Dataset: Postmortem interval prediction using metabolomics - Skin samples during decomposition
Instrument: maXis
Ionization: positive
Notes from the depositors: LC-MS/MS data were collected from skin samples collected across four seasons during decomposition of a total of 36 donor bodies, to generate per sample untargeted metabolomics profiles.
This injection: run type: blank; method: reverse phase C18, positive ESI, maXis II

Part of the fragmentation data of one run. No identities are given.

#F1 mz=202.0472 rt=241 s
strong (>30%): 202.0474
medium (5-30%): 91.0515 137.1296 147.9705 179.0023 182.0427
weak (<5%): 162.0826

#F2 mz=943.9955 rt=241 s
strong (>30%): 943.9909
medium (5-30%): 223.1454 313.1988 365.1417 368.4327 479.2791 635.3574 905.1418 909.4753 922.4553

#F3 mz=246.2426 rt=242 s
strong (>30%): 161.1296 203.0201 203.0394 211.1306 228.1688 228.2337
medium (5-30%): 165.8904

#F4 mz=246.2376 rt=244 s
strong (>30%): 104.0665 123.0787 124.0851 227.1693 246.2413
medium (5-30%): 205.0197 209.1089 223.0910

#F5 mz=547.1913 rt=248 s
strong (>30%): 337.1008
medium (5-30%): 233.0751 338.1042

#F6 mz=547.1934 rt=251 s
strong (>30%): 337.1032
medium (5-30%): 233.0787 338.1049
weak (<5%): 233.0357 337.0099

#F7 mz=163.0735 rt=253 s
strong (>30%): 163.0721
medium (5-30%): 91.0499 105.0251 107.0834

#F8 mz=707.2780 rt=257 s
strong (>30%): 365.1325
medium (5-30%): 233.0869 337.1010 366.1317 367.1476 426.9954
weak (<5%): 166.9042 216.9241 365.0648 392.1058

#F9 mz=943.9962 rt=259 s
strong (>30%): 81.0317 233.0743 337.1072 365.1316 386.9471 392.1716 544.1863 846.6872 871.6481 878.9506

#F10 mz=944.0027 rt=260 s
strong (>30%): 943.9956
medium (5-30%): 337.0998 337.9937 339.1947 410.8836 488.9337 527.2518 663.2626 765.4619 923.0997

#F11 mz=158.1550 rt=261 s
strong (>30%): 158.1512
medium (5-30%): 95.0864 102.0913

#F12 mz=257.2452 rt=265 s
strong (>30%): 83.0847 124.1031 223.0574 225.0421 257.2417
medium (5-30%): 101.0602 139.1050 163.0793 225.0133 233.0693

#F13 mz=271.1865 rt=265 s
strong (>30%): 271.1834
medium (5-30%): 90.9187 105.0232 212.1823 220.9741 225.1835 230.1108 245.0427 255.1095 265.0243

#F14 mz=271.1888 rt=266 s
strong (>30%): 271.1865
medium (5-30%): 201.0864 204.0487 211.0973 229.2140 267.0981
weak (<5%): 178.0079 224.2845

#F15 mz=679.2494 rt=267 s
strong (>30%): 337.1010 365.1331
medium (5-30%): 338.1034 366.1357

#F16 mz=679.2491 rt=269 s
strong (>30%): 337.1009 365.1325
medium (5-30%): 338.1082 366.1360
weak (<5%): 366.0764 367.1431

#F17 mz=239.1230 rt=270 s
strong (>30%): 163.0733
medium (5-30%): 113.1344 117.0916 160.9811 163.0431 179.0978 180.0860 196.1287 215.0358 237.1082

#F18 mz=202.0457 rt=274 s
strong (>30%): 202.0472
medium (5-30%): 166.0553

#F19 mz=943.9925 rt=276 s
strong (>30%): 337.0906 381.0572 398.9537 406.1509 474.0264 546.2468 630.9897 678.9354 772.7659 831.5255

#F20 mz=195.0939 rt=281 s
strong (>30%): 195.0976
medium (5-30%): 89.0564

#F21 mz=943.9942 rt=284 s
strong (>30%): 943.9965
medium (5-30%): 201.1202 234.0840 337.1033 338.1198 406.9720 530.2526 546.1457 674.9825 705.1309

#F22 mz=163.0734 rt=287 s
strong (>30%): 105.0311 163.0744

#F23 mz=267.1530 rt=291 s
strong (>30%): 267.1516
medium (5-30%): 109.0969 161.0904 203.1602 251.2877 258.0807 265.1294

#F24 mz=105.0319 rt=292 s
strong (>30%): 105.0309
medium (5-30%): 105.0662

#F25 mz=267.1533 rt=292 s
strong (>30%): 267.1519
medium (5-30%): 111.0865 153.0903 155.1102 209.1045 249.1369 260.0598

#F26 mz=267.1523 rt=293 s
strong (>30%): 267.1546
medium (5-30%): 245.0404 249.1866 251.1351 261.0572

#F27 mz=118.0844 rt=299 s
strong (>30%): 118.0873
medium (5-30%): 118.4940

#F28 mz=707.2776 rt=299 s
strong (>30%): 365.1299
medium (5-30%): 337.0922 364.0777 366.1230 367.1348 388.9656 395.0862 442.2590 543.9460
weak (<5%): 233.0717

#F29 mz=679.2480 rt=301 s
strong (>30%): 337.1013 365.1344
medium (5-30%): 338.1037 366.1380

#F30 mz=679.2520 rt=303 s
strong (>30%): 337.1032 365.1338
medium (5-30%): 338.1076 366.1362
weak (<5%): 365.0431

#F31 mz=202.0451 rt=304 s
strong (>30%): 109.0835 159.1518 177.1519

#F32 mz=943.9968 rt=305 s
strong (>30%): 287.0548 310.9685 365.1762 377.1176 421.0438 513.1699 533.1762 621.2755 714.3579 883.6108

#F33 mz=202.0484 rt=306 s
strong (>30%): 202.0502
medium (5-30%): 119.0898 183.1001 199.0559

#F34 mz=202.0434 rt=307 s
strong (>30%): 81.0611 180.0614 183.1767 185.1427

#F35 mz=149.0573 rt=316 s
strong (>30%): 149.0587
medium (5-30%): 105.0313
weak (<5%): 105.1333 106.0304

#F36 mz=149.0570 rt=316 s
strong (>30%): 149.0585
medium (5-30%): 105.0334
weak (<5%): 131.9334 138.0627

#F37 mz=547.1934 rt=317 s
strong (>30%): 337.1033
medium (5-30%): 233.0777 338.1036 339.1079
weak (<5%): 336.8708 337.0285

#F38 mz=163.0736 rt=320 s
strong (>30%): 105.0353 163.0745

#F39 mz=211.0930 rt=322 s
strong (>30%): 105.0330 149.0606
medium (5-30%): 104.9988 133.0090 150.0593 165.0904
weak (<5%): 197.0002

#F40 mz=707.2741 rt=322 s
strong (>30%): 365.1317
medium (5-30%): 160.9961 247.0620 337.0969 338.1040 366.1273 396.1133 409.0521
weak (<5%): 367.1598 395.0615

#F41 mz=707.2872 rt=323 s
strong (>30%): 365.1335
medium (5-30%): 337.0896 338.1114 346.9748 365.0633 366.0511 366.1404 367.1500 407.0641 443.0481

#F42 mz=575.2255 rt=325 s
strong (>30%): 261.1031 337.1023 365.1299
medium (5-30%): 233.0626 233.0918 262.1104 319.1589 338.1044 365.0654 366.1451

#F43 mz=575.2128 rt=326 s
strong (>30%): 261.1068 337.0991 365.1278
medium (5-30%): 233.0835 338.0981 365.0552 366.1356
weak (<5%): 261.0189 280.0921 458.0672

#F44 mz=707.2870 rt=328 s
strong (>30%): 365.1345
medium (5-30%): 337.1044 365.0545 367.1425 407.0439 411.0627 518.0865
weak (<5%): 235.0879 366.0240 687.0917

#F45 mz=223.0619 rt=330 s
strong (>30%): 121.0071 163.1585 180.9927 181.9851 193.0404 200.9718 203.0619 207.0360 209.0063 215.0230

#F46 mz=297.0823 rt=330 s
strong (>30%): 110.0993 111.1135 209.1227 239.2352 250.9441 257.2448 267.0036 281.0319 295.0086 297.0834

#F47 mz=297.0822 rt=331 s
strong (>30%): 149.1084 169.1356 190.9531 225.0362 257.2425 261.2141 266.9919 275.2568 279.2374 283.0240

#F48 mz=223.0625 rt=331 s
strong (>30%): 207.0199 223.0646
medium (5-30%): 94.0715 105.0320 125.0907 206.9913
weak (<5%): 190.0617

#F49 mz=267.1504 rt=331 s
strong (>30%): 267.1542
medium (5-30%): 150.1627 164.8348 185.0546 249.1110 265.1376 265.2352

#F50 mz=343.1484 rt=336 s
strong (>30%): 163.0733
medium (5-30%): 105.0322 164.0754
weak (<5%): 106.0343 152.8819 162.9849 163.0170 164.0435 263.1648 302.2061

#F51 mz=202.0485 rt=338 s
strong (>30%): 165.1701

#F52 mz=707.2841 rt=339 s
strong (>30%): 365.1357
medium (5-30%): 191.0810 337.0953 366.1262 367.1461 393.0443 408.0330 412.0540 449.1378 578.9545

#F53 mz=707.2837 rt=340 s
strong (>30%): 365.1342 366.1270
medium (5-30%): 163.0500 268.0623 337.1001 365.0695 395.0626 396.2197 403.0209 409.0550

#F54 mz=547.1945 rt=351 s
strong (>30%): 337.1004
medium (5-30%): 233.0767 337.0145 338.1021 339.1104
weak (<5%): 180.9486 207.0510 335.1349 336.9529 375.0837

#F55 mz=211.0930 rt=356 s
strong (>30%): 105.0358 149.0587 150.0598
weak (<5%): 131.9261

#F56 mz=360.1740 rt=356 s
strong (>30%): 163.0752
medium (5-30%): 90.9450 105.0145 105.0324 130.1219 163.0437 164.0576 343.1614

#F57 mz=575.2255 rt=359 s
strong (>30%): 261.1099 337.0993 365.1357
medium (5-30%): 195.1916 233.0755 263.1345 338.0558 338.1050 365.0398 366.1337

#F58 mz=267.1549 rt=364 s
strong (>30%): 232.7416

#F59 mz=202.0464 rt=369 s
strong (>30%): 202.0495
medium (5-30%): 182.9648 184.0670
weak (<5%): 174.2937

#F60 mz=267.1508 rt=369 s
strong (>30%): 93.0617 105.0312 115.1151 116.9961 171.0820 200.9830 225.0142 226.2474 245.0919 249.1449
